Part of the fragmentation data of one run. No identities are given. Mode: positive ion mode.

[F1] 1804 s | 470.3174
256.9646:77 325.9031:11 385.1046:41 395.9533:8 401.9306:48 402.8657:66 410.0350:14 411.0005:36 423.9628:51 425.8458:29 428.8103:8 441.4706:18 449.8539:13 451.8962:100

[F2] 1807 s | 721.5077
228.8617:9 283.2458:24 386.6848:8 397.3609:12 508.0003:9 570.8090:13 633.0000:4 651.8631:6 652.8084:100 653.5956:21 660.6367:10 661.1376:12 675.8641:7 685.3109:7

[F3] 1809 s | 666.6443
283.2361:18 293.3002:64 295.3634:9 309.2793:35 311.2725:80 354.3519:27 498.0414:16 598.0004:14 598.8605:100 610.3602:11 619.4580:9 620.9280:8 623.0056:10 649.0061:9

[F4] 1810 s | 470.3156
256.8388:60 342.8140:10 401.9362:52 402.9355:25 409.8248:12 410.9069:9 411.8297:10 412.8128:10 413.9398:15 423.9950:32 425.9542:15 442.0231:8 452.0309:100 453.0416:18

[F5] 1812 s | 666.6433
175.1752:13 275.2008:18 283.2921:66 293.2055:37 309.3249:15 311.3279:100 598.1829:52 598.9072:88 606.0840:42 619.8621:25 620.9202:17 621.9449:15 648.9846:30 649.5576:21

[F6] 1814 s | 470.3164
256.9460:49 321.0529:5 349.9997:7 385.0066:13 402.0105:32 402.8801:25 410.1077:16 410.8070:16 413.0471:6 423.9882:23 425.9441:27 442.8142:8 449.8653:9 451.9040:100

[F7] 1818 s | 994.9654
665.6110:100 667.5795:20 779.8723:2 849.4047:3 867.3683:4 926.5761:12 949.7293:4 977.2256:3

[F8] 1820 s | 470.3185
256.9339:100 341.1306:11 379.7203:12 385.1334:23 393.6766:15 396.0745:16 401.9653:64 402.9530:70 409.7975:47 411.0833:15 424.0214:47 425.9385:51 450.1028:35 451.9108:98

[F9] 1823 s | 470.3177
256.9374:56 384.9017:15 401.9731:86 402.9276:33 409.9901:49 410.8959:52 412.9138:12 424.0217:76 425.9163:61 427.8313:22 428.7125:21 449.9329:22 451.8677:100 452.7406:27

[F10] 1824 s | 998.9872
283.1396:5 341.1438:4 666.2636:6 667.5583:66 668.5845:88 669.6768:100 670.7174:10 671.6349:19 930.5091:16 938.4042:5 952.4998:6 981.8329:10

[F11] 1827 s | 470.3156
256.8451:67 341.8999:12 384.9147:36 395.8189:12 401.8822:52 402.9432:40 410.7195:35 423.9474:100 425.8447:34 449.9346:34 451.7895:68 452.4340:16 452.9814:27 470.3209:35

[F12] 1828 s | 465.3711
133.0529:10 171.0415:100 172.0488:54 283.0817:34 350.8603:8 397.0027:23 397.9806:8 404.8781:8 407.0106:7 418.8775:14 419.8832:3 421.9457:8 446.9780:26 448.1027:27

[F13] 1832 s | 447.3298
171.0314:16 302.9798:5 316.8885:4 343.0258:4 364.9557:3 378.8287:100 379.8723:5 387.0363:4 387.9290:3 388.8725:2 400.8689:8 428.8595:15 429.9289:3 431.0751:45

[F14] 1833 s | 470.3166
256.9233:70 385.0565:20 387.7514:15 394.9026:12 401.9529:44 402.9087:54 409.8828:27 410.9457:16 423.9812:69 425.0032:14 425.7285:33 450.0452:14 451.8098:100 452.8606:22

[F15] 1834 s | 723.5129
507.1728:15 592.9472:9 636.2300:7 637.8595:8 650.2339:10 654.9415:83 655.7321:19 662.6413:23 676.8852:100 677.7714:8 679.3292:11 693.6863:14 704.0430:9 705.8458:34

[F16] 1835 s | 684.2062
341.0331:37 355.1090:15 428.8978:100 444.5036:8 598.4528:4 615.8531:12 616.9001:6 625.8588:4 637.6944:16 638.8015:4 660.5469:4 665.4255:6 666.0019:5 666.5903:11

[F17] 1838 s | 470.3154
256.9186:35 324.8245:14 326.1487:19 384.8535:28 401.8829:61 402.8965:40 409.9352:33 410.9417:39 411.9452:11 423.9653:64 424.7275:9 425.9767:39 450.0333:25 451.7171:100

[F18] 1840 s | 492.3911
171.0582:100 254.3148:8 364.8672:6 378.9182:14 406.8521:12 423.9155:12 425.0204:46 431.8792:9 432.9885:14 445.8200:12 447.0953:12 473.7827:37 474.4234:8 474.9362:8

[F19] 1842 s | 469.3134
311.1403:5 324.9268:21 339.1012:4 386.9333:12 400.8586:100 401.9922:8 409.0369:8 409.9906:11 422.9810:9 424.0839:9 425.8343:4 451.1031:52 452.1124:20 469.3136:24

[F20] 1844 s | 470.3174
256.9009:69 325.9946:16 401.9402:53 402.9284:52 409.9868:17 410.9100:34 423.3515:17 423.9806:75 424.9861:20 425.7486:62 441.8479:23 451.7094:100 452.5325:18 453.3039:35

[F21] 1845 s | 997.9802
666.5002:12 667.1284:5 667.7329:54 668.6252:100 669.7109:15 670.8603:5 884.2728:2 929.7266:7 937.6841:5 951.3994:12 951.9091:2 963.9604:5 981.1328:6

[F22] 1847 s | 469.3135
324.9836:20 364.9112:3 386.9244:11 400.9031:100 401.9617:5 408.9134:5 410.2260:4 410.8041:6 423.0076:12 424.9114:3 425.9805:4 426.8124:4 450.8837:23 452.3857:6

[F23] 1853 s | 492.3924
171.0395:100 362.9073:5 364.9260:9 378.9436:13 403.9100:6 406.9754:5 423.8148:7 424.8562:21 432.8400:9 445.8827:6 447.0329:10 448.2326:6 473.7880:22 474.8210:17

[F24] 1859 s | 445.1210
231.9575:3 296.9433:3 300.9525:4 311.1555:5 314.9654:12 341.0122:9 363.0143:3 376.9375:10 384.9069:6 386.9294:5 398.8932:9 426.8275:94 428.9242:100

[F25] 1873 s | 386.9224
228.8924:11 242.8822:100 256.9031:62

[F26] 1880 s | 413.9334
154.1373:3 214.8581:3 243.0497:3 256.9280:21 342.8213:4 369.8589:4 372.9129:100 375.0662:5 378.7740:3 385.2326:3 392.1368:5 395.1689:5 395.9886:12 397.9595:3

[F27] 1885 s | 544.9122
242.9918:2 386.9422:46 400.8483:100 415.0403:30 418.0241:3 476.9965:4 484.9608:7 498.9709:4 502.8830:3

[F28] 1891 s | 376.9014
214.9745:32 219.0919:4 228.9515:100 229.7665:3 232.9443:33 242.9537:35 246.9857:84 317.2294:6 321.0981:8 331.0345:16 343.1408:4 347.0405:3 358.2365:7 359.0697:29

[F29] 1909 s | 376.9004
161.0000:5 214.9020:46 228.9871:100 233.0523:11 247.0508:49 261.1436:12 317.1690:20 318.3636:4 320.9537:13 336.0368:12 340.9091:15 359.1064:61 360.0909:5 362.8645:15

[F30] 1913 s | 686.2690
341.1497:19 342.1375:14 343.0616:19 355.0878:12 356.0002:7 356.9877:19 428.9476:48 430.1040:18 431.0078:100 526.9073:14 618.7850:14 639.7967:13 663.4129:8 668.3527:11

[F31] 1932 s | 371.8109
128.9908:5 146.9128:9 273.1417:4 281.0510:4 283.1050:13 311.0127:5 312.0439:77 313.0463:13 324.9184:5 328.1065:5 353.1776:6 354.0022:12 354.9673:100 356.0750:35

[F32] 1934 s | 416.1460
257.1320:5 288.9063:10 315.3203:8 316.8575:5 326.9620:26 327.9568:100 342.2046:20 345.9901:14 347.9947:10 369.9088:41 371.8595:6 373.9486:8 397.9995:62 399.9414:16

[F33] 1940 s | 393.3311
230.8588:4 242.9479:7 279.2253:4 324.9255:100 325.8638:13 332.9560:3 346.9743:11 352.0486:3 370.2510:10 375.3414:23

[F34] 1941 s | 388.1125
242.9597:14 258.0553:100 276.0909:8 298.2727:5 319.9510:15 320.9514:11 342.0027:28 342.7754:26 346.9950:32 370.1632:45 371.0909:6 379.0527:13

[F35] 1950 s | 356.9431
267.0987:64 267.9517:81 268.9709:100 283.0063:6 284.9447:8 285.9368:11 286.8934:9 289.0870:7 296.9176:13 298.1159:46 311.0245:11 339.1807:6 340.0280:9 341.0134:13

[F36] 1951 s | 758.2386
264.9830:12 281.0797:100 341.0034:11 355.1844:6 414.9091:2 429.0615:18 502.8139:47 503.3636:3 697.5455:3 724.2292:4

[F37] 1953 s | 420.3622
132.9629:11 207.1443:31 243.0909:5 336.0539:19 345.9621:13 346.8182:5 351.9535:18 352.9645:30 360.8654:15 374.0808:34 401.4546:5 402.0326:100

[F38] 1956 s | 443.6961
221.0280:100 229.0448:36 230.9588:9 359.1452:13 375.2332:17 375.9599:12 383.0877:16 397.0778:39 397.8972:74 398.4464:13 399.2852:19 406.7297:15 425.0993:28 434.4093:12

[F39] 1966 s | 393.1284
214.9091:7 248.8107:18 256.9586:13 280.7273:7 306.0000:5 324.9210:100 346.9102:24 357.2318:25 366.3150:15 375.1173:93

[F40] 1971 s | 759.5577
281.0296:100 281.9406:41 340.8720:10 369.0909:3 429.1120:21 430.1849:13 503.0436:7 503.8215:12 596.8594:8 674.4546:3 690.7105:27 715.5108:9

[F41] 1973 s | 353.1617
164.9091:5 202.9091:6 282.0719:19 307.0090:19 309.1312:14 312.0283:100 335.0958:48 336.0000:4

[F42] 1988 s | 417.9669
134.0909:6 266.9091:6 288.9091:6 326.9654:17 328.3672:23 329.9437:100 346.0909:6 359.1951:12 371.9026:24 372.9091:6 373.8561:15 400.3640:75 401.0522:24 402.7697:14

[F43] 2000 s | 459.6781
187.0909:5 247.0826:22 263.2229:12 314.1701:13 391.0000:8 412.9065:41 413.9937:100 414.8182:5 432.0468:13 440.0504:18 441.3825:52

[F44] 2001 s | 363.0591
217.0000:5 226.9091:5 294.9494:11 307.0909:4 317.0329:30 326.9091:5 343.1818:6 344.7587:100 345.4041:25

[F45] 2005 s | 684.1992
206.9516:3 267.0205:11 281.1343:2 341.0680:36 355.0981:14 428.9313:100 550.1672:3 637.7418:5 666.6664:7

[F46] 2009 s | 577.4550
221.0648:35 281.0498:56 354.9841:100 363.9537:13 414.8524:35 430.9531:9 503.4109:9 508.8304:29 509.8676:9 516.7314:25 530.8182:4 534.1818:6 544.8668:10 558.7227:31

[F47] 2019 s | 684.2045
280.8611:5 340.9521:33 355.0849:30 428.9425:100 637.8734:5

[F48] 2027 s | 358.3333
221.1818:5 268.9982:19 269.9732:71 291.0055:20 298.0600:100 316.0000:4 317.1818:4 340.2372:10 340.9091:5 342.0000:4 343.3636:4

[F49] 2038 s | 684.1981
281.0860:4 341.0809:23 355.0078:11 358.8981:3 428.9806:100 666.7297:3

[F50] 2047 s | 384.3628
227.1414:11 234.9510:5 255.0017:100 259.3106:4 277.7693:4 319.0569:4 338.8567:5 341.6777:4 360.6772:3 366.0506:26 366.7784:4

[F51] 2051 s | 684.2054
267.1098:6 281.0003:2 295.1346:2 340.9633:39 355.0970:12 358.8258:3 428.9167:100 444.8856:4 637.8635:5 650.3235:2

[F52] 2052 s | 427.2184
110.9688:15 128.9026:48 171.2222:4 185.2364:4 241.1299:3 269.0002:100 287.0548:27 315.2827:7 338.9185:6 358.6831:7 381.0376:11 383.8702:6 397.1360:3 408.8128:25

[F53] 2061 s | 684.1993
267.0969:7 340.9933:28 355.0568:20 358.9092:2 429.0221:100 444.4485:4 524.8200:2 637.6222:2 666.6517:4

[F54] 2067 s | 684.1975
267.0430:3 295.0158:3 340.9855:27 355.1058:21 429.0380:100 637.4613:4 666.3644:4

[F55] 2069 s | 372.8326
187.2243:8 227.0921:10 243.0909:3 259.1335:10 290.1359:6 305.0033:15 311.2727:3 313.0000:3 326.9072:13 354.8898:57 356.0078:29 357.0823:100

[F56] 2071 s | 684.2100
221.0588:4 266.9508:5 281.0046:4 341.0478:37 355.0453:14 371.0570:5 428.9204:100 637.8182:3 665.5482:4 666.9144:5

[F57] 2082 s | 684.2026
221.0367:4 341.0087:29 355.0879:16 358.7266:3 429.0219:100 521.6500:3 637.7546:5 666.8998:4

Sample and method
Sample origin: Mus musculus
Instrument: LTQ-FT Thermo Scientific
Study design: Lipid droplets were isolated from hepatocytes of mice that were fed normal chow, fasted, or fed a high-fat diet. Lipidomic profiles of triacylglycerols and phospholipids were compared to see how nutritional stress changes the lipid droplet lipidome.
Sample: method: TG positive mode LC-MS, LTQ ion trap; material: hepatocyte lipid droplets; genotype: wild type; treatment: fed normal chow diet
Project: MetaboLights MTBLS26 - GNPS Lipidomic analysis of lipid droplets from murine hepatocytes reveals distinct signatures for nutritional stress.
Accession: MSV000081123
